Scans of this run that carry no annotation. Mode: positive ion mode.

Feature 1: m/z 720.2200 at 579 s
[701.6016,17]
[684.4548,6]
[540.0806,100]
[539.1707,41]
[538.5067,9]
[522.4433,26]
[521.5467,10]
[312.2264,37]
[311.2222,45]
[286.2431,41]
[285.2206,66]

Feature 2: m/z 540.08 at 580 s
[522.5070,68]
[521.4785,40]
[312.2672,55]
[311.2744,100]
[286.3121,30]
[285.2679,87]
[238.1269,5]
[237.3014,11]
[230.1881,4]
[229.2496,11]
[211.1014,13]

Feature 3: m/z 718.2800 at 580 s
[700.6548,10]
[699.6260,4]
[539.1408,83]
[537.8208,20]
[521.5352,30]
[520.4171,6]
[311.2454,63]
[310.3322,7]
[309.2133,7]
[286.1885,11]
[285.1698,100]

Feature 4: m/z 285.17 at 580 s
[229.1744,100]
[211.1589,33]
[192.9689,7]
[137.1277,20]
[125.1213,5]
[123.1047,43]
[111.1231,15]
[108.9902,49]
[103.1214,7]
[97.0963,15]
[95.0860,49]
[85.1200,9]
[83.0499,8]
[80.9936,24]

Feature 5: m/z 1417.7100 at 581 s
[1400.7255,56]
[1399.4235,56]
[1398.7167,44]
[1140.4656,79]
[1139.4185,100]
[1138.2798,79]
[1137.1299,61]
[1107.2139,39]
[1089.5762,31]
[611.0411,57]
[589.2100,38]
[553.2388,44]
[552.1685,37]
[551.1547,59]

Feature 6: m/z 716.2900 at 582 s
[698.6519,21]
[697.3224,18]
[680.3786,7]
[655.1828,8]
[537.4576,37]
[536.4785,79]
[535.6288,26]
[519.4606,33]
[518.3674,63]
[517.4367,11]
[309.2502,62]
[285.2700,100]
[284.0861,6]
[283.2511,15]

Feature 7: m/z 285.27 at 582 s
[229.0625,55]
[211.2564,42]
[137.0147,45]
[127.0329,9]
[124.0633,22]
[111.1044,36]
[108.9678,54]
[102.9508,15]
[99.0543,9]
[96.9610,16]
[95.0188,100]
[88.9604,12]
[85.0902,28]
[80.9116,31]

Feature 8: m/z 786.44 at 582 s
[769.2263,10]
[767.3957,15]
[755.0991,16]
[751.4595,28]
[750.3725,21]
[607.3898,100]
[606.4297,42]
[605.6097,16]
[589.5427,13]
[515.3900,11]
[333.2256,68]
[332.3140,22]
[331.1989,33]
[257.1753,11]

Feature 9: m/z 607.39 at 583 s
[589.4431,100]
[588.4095,42]
[551.4496,15]
[515.4026,50]
[514.4757,35]
[351.2474,22]
[335.3019,21]
[333.2726,34]
[331.2230,23]
[305.0612,17]
[259.2074,22]
[257.0633,34]
[253.2036,16]
[229.1305,15]

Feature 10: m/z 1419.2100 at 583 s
[1401.4043,69]
[1385.7489,19]
[1329.5378,20]
[1219.4563,21]
[1182.5829,19]
[1141.4058,50]
[1140.2867,67]
[1139.3345,100]
[1137.9177,24]
[891.5114,20]
[612.2638,17]
[553.3674,19]
[551.1198,45]
[511.1878,18]

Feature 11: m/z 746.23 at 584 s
[728.4523,21]
[727.3170,100]
[717.5086,11]
[713.2777,11]
[710.4402,10]
[667.5018,15]
[653.3539,10]
[579.4044,18]
[566.2896,30]
[548.4691,10]
[469.2938,15]
[311.2908,20]
[286.2229,23]
[285.2883,11]

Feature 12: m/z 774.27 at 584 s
[756.3881,35]
[755.4081,91]
[695.3638,25]
[657.3094,22]
[639.3060,53]
[595.3422,28]
[594.3599,98]
[579.3207,64]
[577.5449,20]
[576.4708,42]
[339.3257,75]
[338.3303,24]
[314.3532,34]
[313.2293,100]

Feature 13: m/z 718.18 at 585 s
[700.3412,6]
[699.3001,5]
[681.3688,5]
[539.1324,48]
[538.2501,22]
[537.1804,24]
[521.5034,24]
[520.4350,10]
[519.3736,9]
[311.2537,47]
[310.2807,8]
[309.1882,17]
[286.2510,14]
[285.1893,100]

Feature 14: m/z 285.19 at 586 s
[230.1768,12]
[229.1898,100]
[211.1217,30]
[193.2361,18]
[137.0644,18]
[123.0587,38]
[111.0826,24]
[109.0667,47]
[102.9419,8]
[99.0769,5]
[97.0467,23]
[95.0726,68]
[81.0185,23]
[78.8883,5]

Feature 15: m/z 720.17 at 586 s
[702.0416,7]
[700.8786,26]
[699.9777,6]
[684.3821,5]
[683.2756,5]
[540.2054,81]
[539.2166,79]
[538.5331,31]
[522.3963,22]
[521.4212,20]
[312.1755,27]
[311.2239,69]
[286.2299,37]
[285.2006,100]

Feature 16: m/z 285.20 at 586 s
[230.1811,24]
[229.2070,100]
[212.1559,24]
[211.0829,62]
[138.0518,11]
[137.0746,27]
[122.9943,59]
[110.9971,29]
[109.0107,54]
[102.9786,11]
[96.9697,31]
[95.0356,69]
[82.8970,13]
[80.9433,29]

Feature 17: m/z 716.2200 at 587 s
[698.6031,18]
[697.4363,16]
[683.1636,18]
[681.6824,10]
[537.2917,48]
[536.4324,73]
[535.5914,26]
[519.4832,29]
[518.4312,48]
[517.4073,11]
[310.3387,8]
[309.3385,63]
[285.2831,100]
[283.3007,19]

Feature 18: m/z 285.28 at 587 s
[229.2699,100]
[211.1190,34]
[193.0857,6]
[159.0706,5]
[149.1183,4]
[137.0474,12]
[123.0718,33]
[111.0638,8]
[109.0654,25]
[102.9950,8]
[97.0551,9]
[95.0426,42]
[83.0608,5]
[81.0659,19]

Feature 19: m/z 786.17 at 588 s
[767.5307,27]
[766.5590,18]
[755.1190,23]
[751.4273,24]
[750.3087,35]
[749.3587,16]
[607.4822,54]
[606.4080,100]
[605.4504,38]
[588.4337,18]
[377.3129,17]
[333.3390,44]
[332.1977,37]
[331.1390,62]

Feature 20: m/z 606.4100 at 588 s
[588.5259,56]
[587.6281,74]
[521.4689,40]
[515.4612,73]
[514.7463,100]
[513.3884,36]
[467.3658,30]
[433.7200,33]
[342.2972,41]
[331.1860,42]
[265.2179,32]
[257.2726,53]
[215.0718,31]
[201.1204,39]

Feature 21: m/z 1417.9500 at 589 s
[1401.4456,50]
[1398.0614,40]
[1383.6021,49]
[1374.7512,34]
[1223.2423,36]
[1139.4863,100]
[1138.8286,44]
[1137.5739,66]
[1127.4308,35]
[955.0884,40]
[890.5270,46]
[611.3086,41]
[553.4169,65]
[510.9009,54]

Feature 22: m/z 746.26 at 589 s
[728.3375,34]
[727.2648,100]
[713.3985,32]
[685.1936,28]
[667.3893,33]
[639.2617,36]
[579.4424,28]
[566.3824,68]
[565.2204,22]
[548.3767,29]
[469.4147,27]
[338.3236,22]
[311.2856,23]
[285.2028,42]

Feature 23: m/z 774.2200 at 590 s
[756.3647,17]
[755.2982,100]
[741.4522,11]
[737.2142,17]
[681.3624,12]
[657.3297,16]
[639.3874,16]
[594.4859,18]
[593.5732,15]
[579.3515,52]
[576.5795,23]
[561.3512,14]
[427.2497,9]
[313.3193,12]

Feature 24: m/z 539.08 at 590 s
[521.3696,87]
[520.4199,100]
[519.4397,74]
[510.2436,18]
[504.9438,15]
[479.2886,15]
[445.4255,22]
[311.3022,60]
[309.2535,31]
[286.2573,11]
[285.1993,75]
[283.1527,20]
[237.2200,13]
[217.1940,14]

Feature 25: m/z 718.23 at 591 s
[700.8885,6]
[700.1152,4]
[698.9969,6]
[539.1813,53]
[538.2827,31]
[537.1710,15]
[521.4438,27]
[520.5461,11]
[519.4336,6]
[311.2464,48]
[309.2246,13]
[286.2368,17]
[285.1901,100]

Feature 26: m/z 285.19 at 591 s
[230.1578,14]
[229.1414,100]
[211.1424,39]
[193.0966,10]
[137.1303,20]
[122.9710,33]
[111.0772,34]
[109.0656,54]
[103.0112,12]
[97.0708,23]
[94.9715,54]
[83.0683,12]
[81.0303,30]
[78.9651,5]

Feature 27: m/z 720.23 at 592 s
[702.0296,12]
[700.8697,12]
[684.4675,5]
[540.0974,100]
[539.1202,50]
[538.2702,8]
[522.4295,26]
[521.3896,12]
[312.2101,37]
[311.2496,56]
[286.2148,50]
[285.1817,74]

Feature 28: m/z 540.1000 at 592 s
[522.4405,87]
[521.5229,58]
[448.3898,5]
[312.2892,41]
[311.2032,100]
[286.2802,33]
[285.2093,93]
[255.2124,14]
[229.0877,9]
[219.1880,11]
[212.0724,5]
[211.0830,11]

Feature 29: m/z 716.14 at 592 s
[698.7936,8]
[681.4175,7]
[537.1894,50]
[536.3436,9]
[535.3720,6]
[519.5432,26]
[518.8840,9]
[311.2717,7]
[309.1921,40]
[285.2445,100]
[283.2443,7]

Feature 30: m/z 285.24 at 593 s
[257.1801,15]
[229.2384,100]
[211.1724,13]
[191.2270,12]
[131.0567,7]
[123.1282,18]
[94.8946,27]
[85.0814,6]
[83.0295,11]
[80.9336,7]

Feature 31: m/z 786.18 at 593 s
[768.4099,17]
[767.3644,17]
[755.2040,13]
[751.4938,17]
[750.5060,22]
[749.3688,13]
[607.4169,100]
[606.4023,48]
[605.3719,16]
[589.5408,11]
[333.2886,54]
[332.1783,18]
[331.1595,36]
[257.1736,10]

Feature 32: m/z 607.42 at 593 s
[588.4068,100]
[532.4126,32]
[515.4612,29]
[514.4105,45]
[513.1802,29]
[453.5000,28]
[414.4224,30]
[397.3826,34]
[337.3989,31]
[332.1293,31]
[283.1426,26]
[241.2070,43]
[225.1106,27]
[197.2253,28]

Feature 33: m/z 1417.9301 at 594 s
[1383.6711,32]
[1275.6309,31]
[1215.6787,29]
[1140.3661,45]
[1139.2109,100]
[1138.2561,78]
[1121.9607,43]
[869.6649,36]
[612.4423,40]
[591.4715,29]
[553.3455,53]
[551.0767,64]
[529.4623,31]
[507.3477,33]

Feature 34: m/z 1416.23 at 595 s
[1396.4851,90]
[1383.8597,50]
[1383.0176,100]
[1378.6562,57]
[1356.1250,61]
[1354.5011,90]
[1292.6678,35]
[1221.1385,91]
[1136.5464,58]
[977.5156,39]
[839.2212,37]
[728.2358,61]
[552.4174,42]
[551.1273,44]

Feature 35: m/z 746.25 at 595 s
[728.1417,16]
[727.3652,30]
[579.3677,13]
[567.3108,93]
[566.3329,86]
[565.4097,20]
[549.4904,43]
[548.5303,26]
[547.6927,15]
[339.3774,69]
[313.2809,47]
[311.2020,52]
[286.2357,19]
[285.2820,100]

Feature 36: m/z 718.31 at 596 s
[700.7592,7]
[539.0097,93]
[537.4937,9]
[521.4271,29]
[520.4331,7]
[311.2289,61]
[310.2177,6]
[309.2101,7]
[286.3075,12]
[285.1862,100]

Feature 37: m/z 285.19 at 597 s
[230.1512,12]
[229.2264,100]
[211.1604,65]
[193.1824,11]
[150.9754,9]
[137.0953,21]
[123.0198,44]
[111.0847,25]
[108.9900,51]
[102.9489,12]
[96.9985,24]
[95.0853,71]
[85.0943,12]
[80.9782,30]

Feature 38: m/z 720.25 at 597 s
[701.8652,10]
[700.8870,11]
[684.5320,6]
[540.1597,100]
[539.1144,45]
[538.2377,4]
[522.4531,24]
[521.4446,9]
[312.2361,34]
[311.2409,50]
[286.2693,40]
[285.1641,66]

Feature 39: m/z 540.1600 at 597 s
[522.4751,100]
[521.4065,32]
[312.2039,48]
[311.2268,89]
[294.3120,5]
[286.1927,44]
[285.2301,62]
[237.2254,13]
[230.2220,5]
[229.1970,5]
[211.1255,8]

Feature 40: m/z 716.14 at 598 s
[698.5572,9]
[697.5007,5]
[681.4076,8]
[537.2302,37]
[536.3922,30]
[535.5878,10]
[519.4583,38]
[518.4581,18]
[517.4160,6]
[311.2074,7]
[309.2426,48]
[285.1825,100]
[283.2697,7]

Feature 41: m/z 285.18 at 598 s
[229.1276,100]
[211.1860,48]
[193.1212,9]
[151.0164,7]
[136.9877,23]
[123.0481,24]
[110.9413,18]
[109.0414,41]
[103.0199,11]
[97.0567,25]
[95.0563,47]
[88.9949,6]
[85.1029,8]
[80.9747,23]

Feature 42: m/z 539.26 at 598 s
[521.3839,100]
[520.4545,91]
[511.3259,9]
[505.0464,13]
[479.2750,10]
[446.4733,11]
[311.2328,61]
[310.2314,15]
[309.2512,9]
[285.1821,60]
[283.0818,19]
[281.0045,8]
[229.1400,14]
[211.1867,11]

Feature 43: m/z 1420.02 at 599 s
[1401.5643,29]
[1386.7256,20]
[1384.7498,20]
[1329.2426,20]
[1141.3225,19]
[1139.4596,20]
[718.0939,100]
[700.3776,21]
[612.0778,18]
[551.1010,17]
[539.7224,17]
[538.9758,46]
[537.7544,19]
[521.3795,61]

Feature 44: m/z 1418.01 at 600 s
[1399.0538,49]
[1397.3378,33]
[1382.4526,61]
[1359.4977,36]
[1257.8525,42]
[1249.2883,45]
[1139.3916,100]
[1137.6707,80]
[1086.2485,34]
[1066.4188,37]
[811.6222,41]
[611.1219,88]
[555.3505,34]
[552.1456,39]

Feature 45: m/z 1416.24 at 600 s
[1397.6605,39]
[1395.6588,52]
[1379.2158,45]
[1352.6899,35]
[1314.9144,40]
[1139.3457,45]
[1138.6860,69]
[1136.4799,100]
[613.3250,35]
[553.3024,43]
[552.1961,94]
[551.0167,79]
[538.3104,41]
[465.2778,40]

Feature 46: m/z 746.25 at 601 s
[728.2807,32]
[727.3785,95]
[657.3137,33]
[639.3855,48]
[579.2598,25]
[566.6033,75]
[565.6478,100]
[548.4005,58]
[337.1062,25]
[313.3508,42]
[312.2648,39]
[311.2655,53]
[286.2004,30]
[285.2546,75]

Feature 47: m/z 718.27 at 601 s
[700.7682,6]
[699.8348,6]
[539.1445,60]
[538.2526,24]
[537.2606,12]
[521.4293,26]
[520.4411,7]
[519.4911,5]
[311.2392,51]
[310.2995,8]
[309.2074,13]
[286.1574,15]
[285.1705,100]

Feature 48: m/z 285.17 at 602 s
[230.2043,10]
[229.2627,100]
[212.1062,8]
[211.0269,52]
[193.1460,9]
[137.0112,23]
[123.0028,36]
[110.9860,23]
[109.0825,56]
[102.9747,18]
[97.0871,24]
[95.0785,68]
[83.0075,9]
[80.9844,30]

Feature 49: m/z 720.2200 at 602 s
[702.0119,7]
[701.3177,8]
[700.6203,7]
[684.4080,5]
[540.0916,100]
[539.1019,50]
[538.2890,8]
[522.4691,25]
[521.4244,12]
[312.2338,37]
[311.2039,56]
[286.2283,46]
[285.1797,80]

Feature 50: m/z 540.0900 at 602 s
[522.5031,100]
[521.4786,51]
[448.1318,5]
[312.2756,47]
[311.3144,86]
[293.1252,7]
[286.2141,35]
[285.1330,98]
[256.1525,4]
[237.2155,6]
[230.1696,6]
[229.2258,16]
[211.1695,5]

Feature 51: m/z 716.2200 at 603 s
[699.1014,7]
[681.3990,9]
[537.2677,44]
[536.6078,14]
[519.4830,32]
[518.8669,5]
[311.2867,7]
[309.2793,45]
[285.1864,100]
[283.3096,7]

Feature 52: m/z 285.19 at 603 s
[229.1749,100]
[211.1002,42]
[137.1396,24]
[123.0965,49]
[111.1156,38]
[109.0982,62]
[103.0383,16]
[97.0623,40]
[95.0370,43]
[89.0052,14]
[85.0478,10]
[83.0590,15]
[80.9100,23]
[78.8971,14]

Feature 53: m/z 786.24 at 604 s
[769.2620,14]
[767.4762,18]
[755.1518,19]
[751.4333,30]
[750.3782,26]
[607.4260,100]
[606.4166,56]
[605.4677,20]
[589.4304,12]
[588.4751,11]
[333.2385,64]
[332.2688,27]
[331.1888,44]
[305.2736,13]

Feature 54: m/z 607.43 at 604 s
[589.5029,100]
[588.4907,31]
[561.5508,23]
[515.4957,50]
[514.6004,58]
[470.3106,30]
[401.3791,20]
[359.3797,32]
[333.8297,26]
[331.3639,38]
[307.0247,33]
[278.9836,29]
[225.8915,21]
[215.1878,44]

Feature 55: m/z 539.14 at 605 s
[521.3680,100]
[520.3867,97]
[519.3769,47]
[479.1198,19]
[445.4803,20]
[311.2856,55]
[310.2376,18]
[309.1996,19]
[286.2534,13]
[285.2735,88]
[283.2324,13]
[237.2443,15]
[229.2033,19]
[211.2112,12]

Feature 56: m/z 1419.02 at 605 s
[1402.3080,28]
[1399.9280,15]
[1398.8771,21]
[1255.6331,19]
[1226.1001,12]
[1140.4985,100]
[1139.4314,46]
[1138.4351,18]
[999.1700,17]
[611.0239,26]
[601.3166,15]
[591.3938,13]
[481.3751,21]
[418.4798,13]

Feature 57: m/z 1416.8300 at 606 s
[1398.7731,64]
[1397.7032,100]
[1138.2826,37]
[1137.6017,43]
[1092.7047,34]
[787.3911,37]
[726.4186,33]
[613.0040,40]
[611.1736,82]
[552.1838,43]
[551.2177,42]
[529.1666,35]
[525.3135,37]
[493.2441,40]

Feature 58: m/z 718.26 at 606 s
[700.9709,5]
[700.0966,7]
[539.2019,56]
[538.4208,24]
[537.4433,10]
[521.4481,24]
[520.5814,10]
[311.2235,55]
[310.3364,8]
[309.2355,9]
[286.1892,14]
[285.2078,100]

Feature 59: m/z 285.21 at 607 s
[230.1784,8]
[229.1672,100]
[211.0140,45]
[151.1034,7]
[137.0979,20]
[122.9957,42]
[111.0025,19]
[109.0599,53]
[103.0066,13]
[96.9570,30]
[95.0796,63]
[85.0316,10]
[83.0397,8]
[81.0438,35]

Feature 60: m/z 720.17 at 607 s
[701.7249,12]
[700.9442,10]
[700.2841,13]
[684.4654,4]
[683.4869,4]
[540.2032,91]
[539.1059,91]
[538.3762,15]
[522.5596,25]
[521.4893,19]
[312.3076,32]
[311.2093,65]
[286.2768,43]
[285.2009,100]

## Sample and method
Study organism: Uncultured marine microbial community
Acquired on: LTQ
Extract: intact polar lipids
Method: positive ionization, LTQ
Setting: water column depth 140 m
Material: marine particulate organic matter
Title: Intact Polar Lipids from Marine Particulate Org Surface
